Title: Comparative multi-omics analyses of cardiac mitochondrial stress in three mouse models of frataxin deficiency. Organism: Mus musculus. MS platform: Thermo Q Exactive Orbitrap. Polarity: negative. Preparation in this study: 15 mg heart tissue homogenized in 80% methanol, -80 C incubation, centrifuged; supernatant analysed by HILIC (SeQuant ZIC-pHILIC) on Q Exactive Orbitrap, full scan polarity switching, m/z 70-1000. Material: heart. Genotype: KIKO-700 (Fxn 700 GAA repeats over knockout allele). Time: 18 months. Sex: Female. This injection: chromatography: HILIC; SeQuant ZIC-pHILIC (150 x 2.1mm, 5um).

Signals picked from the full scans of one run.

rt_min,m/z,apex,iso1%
14.45,96.956,1.9e4,-
14.47,366.026,5.5e4,-
14.47,288.987,3.1e4,-
14.47,106.041,1.4e4,-
14.49,264.942,7.5e4,-
14.49,168.981,7.1e4,-
14.49,118.942,5.9e4,-
14.49,744.083,5.3e4,-
14.49,148.015,2.0e4,-
14.49,218.914,2.0e4,-
14.49,352.833,1.7e4,-
14.49,218.885,1.4e4,-
14.49,185.045,1.4e4,-
14.49,187.025,1.3e4,-
14.52,139.004,4.8e4,-
14.52,98.964,4.8e4,-
14.52,456.807,2.7e4,-
14.52,178.950,1.9e4,-
14.54,97.959,4.3e4,-
14.54,254.894,3.1e4,-
14.54,206.002,3.0e4,-
14.54,182.509,2.3e4,-
14.54,292.895,2.2e4,-
14.54,157.033,1.4e4,-
14.56,336.858,1.3e5,-
14.56,314.877,1.1e5,-
14.56,167.504,8.1e4,-
14.56,176.917,7.3e4,-
14.56,218.905,6.9e4,-
14.56,336.868,6.0e4,-
14.56,553.931,3.8e4,-
14.56,254.949,3.1e4,-
14.56,232.883,2.2e4,-
14.56,330.851,2.0e4,-
14.56,312.894,1.7e4,-
14.56,138.039,1.6e4,-
14.56,198.927,1.5e4,-
14.56,308.048,1.4e4,-
14.56,127.998,1.3e4,-
14.58,455.964,5.2e4,-
14.58,238.891,4.9e4,-
14.58,320.977,2.7e4,-
14.58,354.061,2.1e4,-
14.58,575.914,1.6e4,-
14.58,477.946,1.6e4,-
14.58,263.475,1.5e4,-
14.58,434.824,1.5e4,-
14.58,185.057,1.4e4,-
14.58,109.008,1.3e4,-
14.58,412.851,1.3e4,-
14.61,232.010,1.4e5,9
14.61,259.839,6.6e4,-
14.61,135.031,6.0e4,-
14.61,128.040,2.2e4,-
14.61,153.067,1.9e4,-
14.61,195.000,1.9e4,-
14.61,164.994,1.7e4,-
14.61,198.950,1.6e4,-
14.61,197.885,1.5e4,-
14.61,243.062,1.3e4,-
14.61,170.082,1.3e4,-
14.63,196.885,1.3e5,-
14.63,254.982,1.3e5,-
14.63,604.069,3.7e4,-
14.63,150.001,3.4e4,-
14.63,195.931,3.0e4,-
14.63,160.025,3.0e4,-
14.63,358.840,1.5e4,-
14.63,177.055,1.3e4,-
14.65,178.963,8.2e4,-
14.65,200.945,6.3e4,-
14.65,131.082,6.1e4,-
14.65,218.944,3.3e4,-
14.65,260.873,2.2e4,-
14.65,114.030,1.8e4,-
14.65,292.905,1.7e4,-
14.65,169.025,1.7e4,-
14.65,256.236,1.6e4,-
14.65,128.072,1.4e4,-
14.65,98.036,1.3e4,-
14.67,314.896,3.4e4,-
14.67,200.961,3.0e4,-
14.67,314.886,2.4e4,-
14.67,380.543,2.4e4,-
14.67,442.017,1.8e4,-
14.67,156.998,1.3e4,-
14.67,98.974,1.3e4,-
14.69,159.114,7.5e4,-
14.69,357.998,4.5e4,-
14.69,238.901,3.5e4,-
14.69,252.915,2.7e4,-
14.69,154.919,1.9e4,-
14.69,181.938,1.6e4,-
14.69,112.987,1.6e4,-
14.69,140.966,1.5e4,-
14.69,89.046,1.5e4,-
14.72,103.004,6.2e4,-
14.72,270.925,4.4e4,-
14.72,336.878,2.7e4,-
14.72,110.001,1.3e4,-
14.72,170.997,1.3e4,-
14.72,165.041,1.3e4,-
14.74,230.997,3.9e4,-
14.74,180.981,1.7e4,-
14.74,282.948,1.4e4,-
14.76,194.906,1.4e5,-
14.76,118.005,1.6e4,-
14.76,232.046,1.3e4,-
14.79,195.906,2.4e4,-
14.79,272.883,2.1e4,-
14.79,354.043,1.5e4,-
14.81,174.947,4.3e4,-
14.81,238.981,2.2e4,-
14.81,358.943,1.3e4,-
14.81,100.985,1.3e4,-
14.83,194.946,1.1e5,-
14.83,298.931,4.3e4,-
14.85,254.959,3.5e4,-
14.85,336.887,2.5e4,-
14.85,149.989,1.8e4,-
14.85,308.057,1.4e4,-
14.85,312.903,1.3e4,-
14.85,125.900,1.3e4,-
14.88,216.928,9.2e4,-
14.88,176.936,4.2e4,-
14.88,314.905,3.4e4,-
14.88,158.950,1.9e4,-
14.88,146.966,1.4e4,-
14.88,238.910,1.3e4,-
14.90,173.118,1.6e4,-
14.90,175.040,1.5e4,-
14.92,196.025,1.3e4,-
14.92,342.966,1.2e4,-
14.94,191.010,4.4e4,-
14.94,364.960,1.7e4,-
14.94,260.963,1.5e4,-
14.94,192.103,1.4e4,-
14.94,158.127,1.3e4,-
14.94,166.993,1.2e4,-
14.97,135.031,6.0e4,-
14.97,295.004,3.0e4,-
14.97,276.940,1.8e4,-
14.99,230.151,3.5e4,-
14.99,144.981,1.4e4,-
14.99,189.040,1.4e4,-
15.01,310.978,5.2e4,-
15.01,191.012,4.3e4,-
15.01,293.997,2.6e4,-
15.01,217.016,2.3e4,-
15.01,191.031,1.9e4,-
15.01,310.965,1.5e4,-
15.01,408.956,1.5e4,-
15.01,136.015,1.4e4,-
15.03,213.002,4.5e4,-
15.03,181.947,2.0e4,-
15.03,96.987,1.9e4,-
15.03,232.988,1.4e4,-
15.06,273.010,4.9e4,-
15.06,332.960,3.1e4,-
15.06,150.001,2.7e4,-
15.06,372.970,1.9e4,-
15.08,294.993,1.3e5,9
15.08,304.188,7.2e4,-
15.08,135.031,5.8e4,-
15.08,288.988,2.0e4,-
15.08,148.023,1.6e4,-
15.08,192.990,1.3e4,-
15.08,202.987,1.2e4,-
15.10,83.014,1.2e4,-
15.12,191.034,2.5e4,-
15.12,273.022,1.7e4,-
15.15,304.061,8.5e4,-
15.15,168.999,1.7e4,-
15.15,305.191,1.3e4,-
15.15,157.014,1.2e4,-
15.17,175.025,3.2e4,-
15.17,191.090,1.4e4,-
15.17,327.114,1.3e4,-
15.21,166.051,5.2e4,-
15.21,119.025,1.9e4,-
15.21,110.044,1.7e4,-
15.24,114.936,5.2e4,-
15.24,125.047,1.5e4,-
15.26,422.087,3.7e4,-
15.26,177.032,2.9e4,-
15.26,111.045,2.1e4,-
15.28,582.026,2.7e4,-
15.30,484.048,1.3e5,18
15.30,154.026,3.5e4,-
15.30,150.001,2.9e4,-
15.30,604.009,2.2e4,-
15.33,560.044,2.8e4,-
15.33,426.022,1.4e4,-
15.35,506.030,1.9e4,-
15.35,196.895,1.4e4,-
15.35,192.103,1.2e4,-
15.39,119.031,1.8e4,-
15.39,132.868,1.6e4,-
15.42,198.959,1.9e4,-
15.42,364.960,1.5e4,-
15.44,323.146,2.1e4,-
15.46,216.981,2.1e4,-
15.46,184.938,1.2e4,-
15.48,163.061,1.7e4,-
15.51,154.965,9.8e4,-
15.51,116.983,5.8e4,-
15.51,193.050,1.3e4,-
15.53,94.030,6.3e4,-
15.53,135.031,5.3e4,-
15.53,161.009,1.5e4,-
15.53,140.072,1.4e4,-
15.53,127.034,1.3e4,-
15.53,118.005,1.2e4,-
15.55,150.001,2.6e4,-
15.55,128.040,2.1e4,-
15.55,320.977,1.6e4,-
15.55,117.024,1.3e4,-
15.58,203.023,3.9e4,-
15.58,116.043,1.9e4,-
15.58,185.045,1.5e4,-
15.58,196.025,1.2e4,-
15.60,135.056,1.5e4,-
15.62,187.120,1.7e4,-
15.62,191.046,1.4e4,-
15.64,150.001,3.1e4,-
15.64,113.989,2.2e4,-
15.64,136.015,1.3e4,-
15.69,135.031,4.9e4,-
15.71,338.988,3.2e4,-
15.71,347.060,2.3e4,-
15.71,239.140,2.1e4,-
15.71,137.986,1.7e4,-
15.71,128.031,1.6e4,-
15.71,205.025,1.4e4,-
15.73,180.041,1.7e4,-
15.73,303.087,1.6e4,-
15.76,227.101,7.9e4,-
15.76,265.057,5.6e4,-
15.76,208.934,3.0e4,-
15.76,385.016,1.8e4,-
15.76,243.062,1.2e4,-
15.78,154.928,4.3e4,-
15.78,156.925,1.6e4,-
15.78,429.050,1.2e4,-
15.80,203.057,3.1e4,-
15.80,230.076,1.6e4,-
15.80,114.030,1.3e4,-
15.82,313.186,1.9e4,-
15.82,287.110,1.7e4,-
15.82,309.104,1.6e4,-
15.82,131.054,1.6e4,-
15.85,135.031,5.0e4,-
15.85,289.010,2.0e4,-
15.85,170.082,1.5e4,-
15.85,185.057,1.2e4,-
15.87,579.026,4.5e4,-
15.87,234.872,2.4e4,-
15.89,168.005,2.1e4,-
15.91,169.098,1.8e4,-
15.91,99.028,1.3e4,-
15.91,242.873,1.2e4,-
15.94,98.967,3.6e4,-
15.94,177.048,2.4e4,-
15.94,119.039,2.0e4,-
15.94,143.054,1.7e4,-
15.94,175.040,1.5e4,-
15.94,236.870,1.3e4,-
15.94,239.871,1.3e4,-
15.96,135.031,5.5e4,-
15.96,240.871,2.9e4,-
15.96,238.870,2.3e4,-
15.98,145.041,1.9e4,-
15.98,170.997,1.5e4,-
16.00,237.871,2.0e4,-
16.00,162.893,1.9e4,-
16.00,121.004,1.3e4,-
16.05,192.958,1.7e4,-
16.07,166.054,1.8e4,-
16.09,235.953,2.9e4,-
16.09,100.012,1.4e4,-
16.12,260.963,1.5e4,-
16.14,135.031,4.8e4,-
16.18,202.026,3.2e4,-
16.18,98.036,1.2e4,-
16.21,114.030,1.7e4,-
16.23,172.958,4.0e4,-
16.23,209.081,2.2e4,-
16.23,174.102,1.6e4,-
16.25,131.082,8.3e4,-
16.25,128.030,2.1e4,-
16.25,92.034,1.8e4,-
16.25,331.093,1.3e4,-
16.27,174.992,5.8e4,-
16.27,237.124,3.8e4,-
16.27,177.032,2.9e4,-
16.27,135.020,2.6e4,-
16.27,132.057,1.3e4,-
16.30,231.063,2.4e4,-
16.30,200.056,1.3e4,-
16.30,176.057,1.3e4,-
16.30,204.970,1.2e4,-
16.32,150.056,5.2e4,-
16.32,137.072,1.2e4,-
16.34,150.001,2.8e4,-
16.34,216.087,1.8e4,-
16.34,168.041,1.5e4,-
16.36,255.107,1.2e5,-
16.36,97.029,1.8e4,-
16.36,128.031,1.5e4,-
16.36,183.066,1.3e4,-
16.36,149.989,1.3e4,-
16.39,293.063,4.5e4,-
16.39,271.081,3.7e4,-
16.39,337.110,3.0e4,-
16.39,375.066,2.3e4,-
16.39,156.998,1.2e4,-
16.39,166.994,1.2e4,-
16.41,186.041,1.4e4,-
16.43,328.925,4.7e4,-
16.45,218.006,2.5e4,-
16.45,150.001,2.5e4,-
16.48,192.991,1.3e4,-
16.50,135.031,5.1e4,-
16.50,273.883,2.6e4,-
16.52,196.903,4.3e4,-
16.52,196.910,1.6e4,-
16.54,117.024,1.2e4,-
16.57,114.936,5.1e4,-
16.59,272.883,1.1e5,-
16.59,196.895,2.0e4,-
16.59,206.046,1.5e4,-
16.59,236.887,1.3e4,-
16.59,201.113,1.3e4,-
16.61,133.041,2.1e4,-
16.61,391.533,1.3e4,-
16.63,192.911,5.5e4,-
16.63,154.051,5.3e4,-
16.63,132.900,4.5e4,-
16.63,137.892,3.5e4,-
16.63,134.897,2.7e4,-
16.63,150.042,2.1e4,-
16.66,135.031,4.9e4,-
16.68,270.102,6.3e4,-
16.68,394.906,1.9e4,-
16.70,179.045,4.8e4,-
16.70,276.941,2.1e4,-
16.70,193.062,1.3e4,-
16.70,157.033,1.2e4,-
16.73,150.001,2.4e4,-
16.73,216.854,2.1e4,-
16.75,196.984,2.0e4,-
16.75,312.903,1.5e4,-
16.77,132.982,1.9e4,-
16.77,128.030,1.7e4,-
16.79,250.948,2.7e4,-
16.82,150.042,2.0e4,-
16.82,125.047,1.5e4,-
16.86,283.028,4.4e4,-
16.86,122.061,1.4e4,-
16.89,150.001,2.5e4,-
16.89,111.028,2.1e4,-
16.91,130.061,1.8e4,-
16.91,127.076,1.4e4,-
16.93,391.021,4.6e4,-
16.93,177.032,3.1e4,-
16.93,452.939,1.4e4,-
16.93,184.938,1.3e4,-
16.93,203.046,1.2e4,-
16.95,440.946,1.3e4,-
16.98,292.958,3.9e4,-
16.98,434.928,1.2e4,-
17.00,150.019,6.2e4,-
17.00,154.023,1.4e4,-
17.00,128.072,1.3e4,-
17.02,135.031,4.9e4,-
17.02,128.018,1.8e4,-
17.02,191.046,1.3e4,-
17.04,134.025,3.8e4,-
17.04,161.024,3.6e4,-
17.04,153.056,1.8e4,-
17.04,137.044,1.6e4,-
17.04,119.025,1.5e4,-
17.04,138.067,1.4e4,-
17.04,198.931,1.3e4,-
17.07,135.895,1.0e5,-
17.07,154.993,1.9e4,-
17.09,149.024,5.3e4,-
17.09,119.031,1.8e4,-
17.09,206.046,1.3e4,-
17.11,114.934,6.9e4,-
17.11,118.927,4.1e4,-
17.11,180.017,2.3e4,-
17.11,205.072,1.3e4,-
17.11,156.998,1.3e4,-
17.14,132.038,2.1e4,-
17.14,130.061,1.5e4,-
17.14,141.011,1.5e4,-
17.14,416.972,1.3e4,-
17.14,208.054,1.3e4,-
17.16,177.032,2.9e4,-
